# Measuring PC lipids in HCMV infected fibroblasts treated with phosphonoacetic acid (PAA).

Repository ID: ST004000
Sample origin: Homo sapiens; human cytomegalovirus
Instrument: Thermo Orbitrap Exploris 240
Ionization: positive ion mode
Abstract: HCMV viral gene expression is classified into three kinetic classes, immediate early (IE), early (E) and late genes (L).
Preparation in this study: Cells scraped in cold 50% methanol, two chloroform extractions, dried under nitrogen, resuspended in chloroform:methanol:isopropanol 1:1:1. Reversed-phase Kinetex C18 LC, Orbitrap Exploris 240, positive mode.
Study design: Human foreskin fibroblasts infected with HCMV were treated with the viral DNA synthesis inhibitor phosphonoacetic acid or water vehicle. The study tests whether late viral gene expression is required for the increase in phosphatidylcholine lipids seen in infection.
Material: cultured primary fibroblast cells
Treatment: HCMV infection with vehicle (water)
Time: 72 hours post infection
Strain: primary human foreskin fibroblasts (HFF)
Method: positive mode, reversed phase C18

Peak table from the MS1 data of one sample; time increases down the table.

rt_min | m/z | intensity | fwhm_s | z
8.69 | 900.6685 | 2.0e5 | 12 | -
8.69 | 686.6081 | 1.4e5 | 8 | -
8.71 | 784.6212 | 7.8e5 | 9 | 1
8.71 | 672.6292 | 2.9e5 | 7 | -
8.71 | 838.5590 | 1.1e5 | 11 | -
8.71 | 835.5282 | 9.3e4 | 9 | -
8.71 | 795.6103 | 7.8e4 | 5 | -
8.71 | 794.6408 | 7.5e4 | 9 | -
8.73 | 896.6363 | 2.4e5 | 19 | -
8.73 | 807.6066 | 1.4e5 | 6 | -
8.73 | 294.9389 | 9.1e4 | 10 | -
8.73 | 566.8884 | 8.3e4 | 7 | -
8.73 | 300.0721 | 7.0e4 | 13 | -
8.74 | 835.6661 | 4.3e5 | 10 | 1
8.74 | 548.5036 | 3.9e5 | 5 | 1
8.74 | 851.6708 | 2.6e5 | 14 | -
8.74 | 849.6835 | 1.3e5 | 14 | -
8.74 | 590.5508 | 1.2e5 | 4 | -
8.76 | 1002.7809 | 2.7e5 | 4 | -
8.76 | 1024.7634 | 2.5e5 | 4 | -
8.76 | 506.4201 | 1.2e5 | 28 | -
8.76 | 629.5512 | 9.2e4 | 9 | -
8.76 | 745.5933 | 6.8e4 | 8 | -
8.77 | 874.6534 | 4.6e5 | 26 | -
8.77 | 626.5716 | 1.5e5 | 9 | -
8.77 | 901.8173 | 1.5e5 | 5 | -
8.77 | 688.5870 | 1.5e5 | 5 | -
8.77 | 689.5878 | 1.2e5 | 8 | -
8.77 | 914.6602 | 8.0e4 | 5 | -
8.77 | 226.1995 | 8.0e4 | 16 | -
8.79 | 892.6788 | 6.2e5 | 13 | 1
8.79 | 660.6300 | 4.9e5 | 4 | 1
8.79 | 850.6673 | 4.5e5 | 13 | -
8.79 | 706.6128 | 3.1e5 | 4 | 1
8.79 | 827.6710 | 3.1e5 | 24 | -
8.79 | 838.1834 | 2.2e5 | 7 | -
8.79 | 642.6180 | 2.0e5 | 4 | -
8.79 | 873.7857 | 1.8e5 | 4 | -
8.79 | 887.8016 | 1.3e5 | 5 | -
8.79 | 748.7372 | 1.1e5 | 10 | -
8.79 | 880.6766 | 1.0e5 | 11 | -
8.79 | 482.4047 | 8.7e4 | 12 | -
8.79 | 787.6382 | 8.6e4 | 8 | -
8.79 | 467.4935 | 6.6e4 | 6 | -
8.81 | 824.6142 | 2.8e5 | 8 | -
8.81 | 895.6407 | 1.5e5 | 6 | -
8.81 | 312.3261 | 1.1e5 | 26 | -
8.81 | 201.2043 | 9.8e4 | 28 | -
8.82 | 905.6696 | 2.7e5 | 7 | -
8.82 | 853.6540 | 2.5e5 | 14 | -
8.82 | 834.6373 | 2.5e5 | 6 | 1
8.82 | 686.2009 | 2.0e5 | 5 | -
8.82 | 224.2008 | 6.2e4 | 10 | -
8.84 | 1034.8717 | 4.2e5 | 4 | 1
8.84 | 666.6509 | 4.0e5 | 4 | 1
8.84 | 660.5693 | 3.6e5 | 4 | -
8.84 | 922.6576 | 2.4e5 | 12 | 1
8.84 | 927.8325 | 1.5e5 | 4 | -
8.84 | 532.3993 | 1.3e5 | 28 | -
8.84 | 989.6306 | 1.1e5 | 7 | -
8.84 | 862.6463 | 8.7e4 | 6 | -
8.85 | 826.7129 | 6.3e5 | 6 | -
8.85 | 848.6955 | 6.3e5 | 5 | 1
8.85 | 1109.6313 | 3.0e5 | 11 | 1
8.85 | 850.6297 | 2.8e5 | 8 | 1
8.85 | 856.6784 | 1.9e5 | 19 | -
8.85 | 684.6136 | 1.6e5 | 6 | -
8.85 | 935.6501 | 1.5e5 | 12 | -
8.85 | 707.6378 | 1.4e5 | 11 | -
8.85 | 901.6716 | 1.2e5 | 16 | -
8.85 | 737.7138 | 9.8e4 | 8 | -
8.85 | 311.2344 | 9.3e4 | 9 | -
8.85 | 734.6658 | 8.9e4 | 8 | -
8.85 | 422.3267 | 8.6e4 | 15 | -
8.87 | 555.5345 | 2.9e5 | 5 | -
8.87 | 642.5661 | 2.9e5 | 6 | -
8.87 | 577.5163 | 2.2e5 | 4 | -
8.87 | 819.7137 | 1.2e5 | 12 | -
8.89 | 826.6678 | 6.2e5 | 20 | -
8.89 | 810.6364 | 2.7e5 | 10 | 1
8.89 | 518.3836 | 1.5e5 | 13 | -
8.89 | 919.6990 | 1.4e5 | 8 | -
8.89 | 728.5687 | 1.2e5 | 7 | -
8.89 | 814.5574 | 1.1e5 | 32 | -
8.89 | 687.2009 | 7.9e4 | 26 | -
8.90 | 1296.2505 | 8.1e5 | 4 | 1
8.90 | 763.7287 | 7.8e5 | 4 | 1
8.90 | 806.5855 | 4.1e5 | 5 | -
8.90 | 612.6074 | 3.3e5 | 5 | 1
8.90 | 313.2737 | 1.7e5 | 9 | -
8.90 | 1267.1471 | 1.7e5 | 4 | -
8.90 | 350.3784 | 1.7e5 | 5 | -
8.90 | 778.5901 | 1.5e5 | 42 | -
8.90 | 999.6717 | 1.4e5 | 8 | -
8.90 | 546.4518 | 1.2e5 | 19 | -
8.92 | 614.5717 | 8.0e5 | 6 | 1
8.92 | 698.6655 | 5.8e5 | 7 | 1
8.92 | 863.6973 | 3.8e5 | 13 | 1
8.92 | 684.6490 | 3.2e5 | 6 | 1
8.92 | 699.2561 | 1.0e5 | 17 | -
8.92 | 213.2042 | 1.0e5 | 8 | -
8.92 | 768.5524 | 9.9e4 | 13 | -
8.92 | 530.4205 | 8.7e4 | 6 | -
8.92 | 239.2249 | 6.9e4 | 9 | -
8.93 | 656.6190 | 6.2e5 | 6 | 1
8.93 | 619.5264 | 6.1e5 | 5 | 1
8.93 | 671.6369 | 2.2e5 | 6 | -
8.93 | 372.3190 | 1.4e5 | 21 | -
8.93 | 857.6815 | 1.2e5 | 10 | -
8.93 | 718.5375 | 1.1e5 | 13 | -
8.93 | 207.1855 | 7.5e4 | 25 | -
8.95 | 852.6471 | 3.7e5 | 6 | -
8.95 | 776.6515 | 2.2e5 | 16 | 1
8.95 | 779.5931 | 1.3e5 | 14 | -
8.95 | 807.5888 | 1.2e5 | 8 | -
8.97 | 606.6182 | 2.2e5 | 4 | -
8.97 | 563.5399 | 2.0e5 | 4 | -
8.97 | 654.6389 | 1.5e5 | 8 | -
8.97 | 882.6939 | 1.0e5 | 10 | -
8.97 | 654.6775 | 8.6e4 | 13 | -
8.97 | 712.4860 | 6.5e4 | 18 | -
8.98 | 581.5506 | 3.1e5 | 5 | 1
8.98 | 734.6652 | 2.6e5 | 4 | 1
8.98 | 603.5324 | 2.4e5 | 6 | 1
8.98 | 918.6943 | 1.8e5 | 20 | -
8.98 | 682.6704 | 1.6e5 | 4 | -
8.98 | 646.5765 | 1.4e5 | 13 | -
8.98 | 735.5722 | 9.5e4 | 6 | -
8.98 | 768.5878 | 8.5e4 | 11 | -
8.98 | 278.2456 | 8.0e4 | 19 | -
8.98 | 855.6656 | 7.9e4 | 12 | -
9.00 | 624.6277 | 6.6e5 | 4 | -
9.00 | 706.6344 | 5.4e5 | 5 | 1
9.00 | 669.5427 | 5.3e5 | 5 | 1
9.00 | 748.6816 | 4.6e5 | 6 | 1
9.00 | 668.6547 | 3.1e5 | 6 | 1
9.00 | 895.6979 | 2.8e5 | 26 | -
9.00 | 720.6499 | 2.7e5 | 6 | 1
9.00 | 878.6643 | 2.0e5 | 4 | 1
9.00 | 685.5167 | 1.5e5 | 6 | -
9.00 | 818.6599 | 9.5e4 | 9 | -
9.01 | 696.6501 | 7.5e5 | 6 | 1
9.01 | 656.6344 | 6.8e5 | 5 | 1
9.01 | 775.7651 | 6.1e5 | 5 | 1
9.01 | 710.6656 | 5.9e5 | 6 | 1
9.01 | 696.6261 | 5.1e5 | 5 | 1
9.01 | 761.7494 | 3.9e5 | 5 | 1
9.01 | 661.5161 | 3.2e5 | 6 | 1
9.01 | 747.7337 | 2.5e5 | 6 | 1
9.01 | 341.3049 | 2.1e5 | 8 | -
9.01 | 339.2893 | 1.9e5 | 8 | -
9.01 | 1035.8201 | 1.6e5 | 5 | 1
9.01 | 611.1846 | 9.4e4 | 62 | -
9.01 | 918.6171 | 8.1e4 | 11 | -
9.01 | 515.8911 | 7.0e4 | 12 | -
9.03 | 605.5501 | 3.9e5 | 7 | 1
9.03 | 690.6030 | 2.6e5 | 7 | 1
9.03 | 733.7188 | 2.6e5 | 6 | 1
9.03 | 690.6375 | 1.2e5 | 7 | -
9.03 | 718.6816 | 1.1e5 | 5 | -
9.03 | 774.6964 | 9.8e4 | 6 | -
9.05 | 632.6340 | 8.4e5 | 4 | 1
9.05 | 733.7541 | 2.7e5 | 4 | 1
9.05 | 673.6292 | 1.7e5 | 6 | -
9.05 | 719.7389 | 1.7e5 | 4 | -
9.05 | 695.5583 | 1.2e5 | 7 | -
9.05 | 808.6186 | 9.7e4 | 9 | -
9.05 | 775.7000 | 8.9e4 | 6 | -
9.05 | 877.6878 | 7.9e4 | 9 | -
9.05 | 520.4357 | 7.0e4 | 12 | -
9.06 | 802.6675 | 5.4e5 | 17 | 1
9.06 | 723.7335 | 5.2e5 | 5 | 1
9.06 | 709.7183 | 4.8e5 | 5 | 1
9.06 | 751.7647 | 3.5e5 | 5 | -
9.06 | 786.6366 | 2.8e5 | 8 | 1
9.06 | 878.6863 | 2.4e5 | 5 | -
9.06 | 927.8337 | 1.8e5 | 5 | -
9.06 | 822.7181 | 1.5e5 | 5 | -
9.06 | 788.6489 | 1.3e5 | 10 | -
9.06 | 732.6505 | 1.0e5 | 6 | -
9.06 | 629.5499 | 8.7e4 | 11 | -
9.06 | 916.6771 | 7.9e4 | 11 | -
9.06 | 559.4935 | 6.8e4 | 14 | -
9.08 | 658.6105 | 5.9e5 | 5 | 1
9.08 | 941.8490 | 5.1e5 | 5 | 1
9.08 | 894.6941 | 4.4e5 | 31 | -
9.08 | 899.8025 | 3.3e5 | 6 | 1
9.08 | 913.8174 | 2.3e5 | 5 | -
9.08 | 695.7025 | 2.0e5 | 4 | -
9.08 | 1049.8907 | 6.8e4 | 4 | -
9.10 | 829.7154 | 3.2e5 | 13 | 1
9.10 | 730.6699 | 9.4e4 | 5 | -
9.10 | 240.2322 | 7.1e4 | 18 | -
9.10 | 701.4095 | 7.1e4 | 6 | -
9.11 | 644.6333 | 5.4e5 | 5 | 1
9.11 | 722.6659 | 1.8e5 | 7 | 1
9.11 | 708.6283 | 1.4e5 | 6 | 1
9.11 | 912.7072 | 1.3e5 | 4 | 1
9.11 | 492.8836 | 5.9e4 | 8 | -
9.13 | 844.6786 | 6.4e5 | 16 | 1
